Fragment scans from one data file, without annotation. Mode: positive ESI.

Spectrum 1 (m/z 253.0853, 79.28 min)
- MAJOR (> 10 %): 151.0173; 225.0936; 235.2434; 253.0841
- MINOR (≤ 10 %): 103.0798; 104.8543; 129.0209; 132.9749; 140.9614; 151.9758; 167.2173; 175.1399; 182.0718; 183.0261; 195.1752; 197.1277; 207.1017; 211.2293; 217.1234; 237.2718; 238.1081; 239.1878

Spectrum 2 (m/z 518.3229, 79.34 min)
- MAJOR (> 10 %): 184.0106; 500.3904

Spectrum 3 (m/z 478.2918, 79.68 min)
- MAJOR (> 10 %): 337.2936
- MINOR (≤ 10 %): 460.3217

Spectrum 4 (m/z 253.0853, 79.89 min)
- MAJOR (> 10 %): 150.9649; 197.0715; 225.2018; 235.1680; 238.1070; 253.0843
- MINOR (≤ 10 %): 118.9148; 122.9075; 128.9289; 135.0147; 141.0544; 151.9361; 167.1191; 175.0265; 182.1320; 182.9116; 195.0028; 207.0599; 211.1381; 217.1136; 231.0839; 239.1572

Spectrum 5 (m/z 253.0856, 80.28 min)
- MAJOR (> 10 %): 150.9541; 195.0483; 217.1633; 225.1349; 235.1256; 238.1024
- MINOR (≤ 10 %): 103.0269; 128.0307; 128.8912; 136.9598; 141.1265; 151.9091; 165.1489; 167.0577; 169.0694; 175.1397; 177.0920; 179.1792; 196.9690; 207.0440; 211.1342; 239.1152

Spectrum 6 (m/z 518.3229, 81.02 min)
- MAJOR (> 10 %): 184.0125; 500.3432

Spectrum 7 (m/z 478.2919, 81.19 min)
- MAJOR (> 10 %): 337.3602; 460.2299
- MINOR (≤ 10 %): 245.2493; 263.2715; 417.0771

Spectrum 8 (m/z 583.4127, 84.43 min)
- MAJOR (> 10 %): 221.1668; 491.4232; 565.5189
- MINOR (≤ 10 %): 197.1576; 207.1258; 209.0568; 273.2023; 275.2619; 301.2664; 359.1656; 364.3767; 375.3299; 377.2458; 385.3566; 399.4575; 425.4449; 430.3979; 438.4109; 477.4843; 509.4977; 527.4596; 547.4203

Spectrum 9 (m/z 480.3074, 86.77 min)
- MAJOR (> 10 %): 339.4084
- MINOR (≤ 10 %): 461.6343; 462.3189

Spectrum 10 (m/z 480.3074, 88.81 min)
- MAJOR (> 10 %): 339.3188; 462.2971
- MINOR (≤ 10 %): 419.1409; 463.2186

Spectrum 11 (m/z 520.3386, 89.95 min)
- MAJOR (> 10 %): 183.9907; 502.4279
- MINOR (≤ 10 %): 345.0933

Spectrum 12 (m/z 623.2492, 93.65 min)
- MAJOR (> 10 %): 563.3172; 564.3159; 579.3784
- MINOR (≤ 10 %): 489.3708; 491.3319; 503.3593; 504.2465; 517.2154; 519.3608; 520.4873; 522.2176; 545.3654; 577.4489; 578.4401; 580.4037; 590.0945; 591.4078; 592.3104; 595.1807; 596.2797; 605.3137; 606.3994

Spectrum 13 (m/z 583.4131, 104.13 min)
- MAJOR (> 10 %): 221.0768; 565.4583; 566.4507
- MINOR (≤ 10 %): 207.0914; 209.2569; 223.2057; 238.9557; 275.2272; 283.2847; 357.2982; 365.3428; 375.2779; 376.2938; 385.4210; 403.4039; 404.4586; 491.3866; 492.3488; 503.3684; 509.4057; 547.5282; 548.5605

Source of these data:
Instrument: LTQ-FT
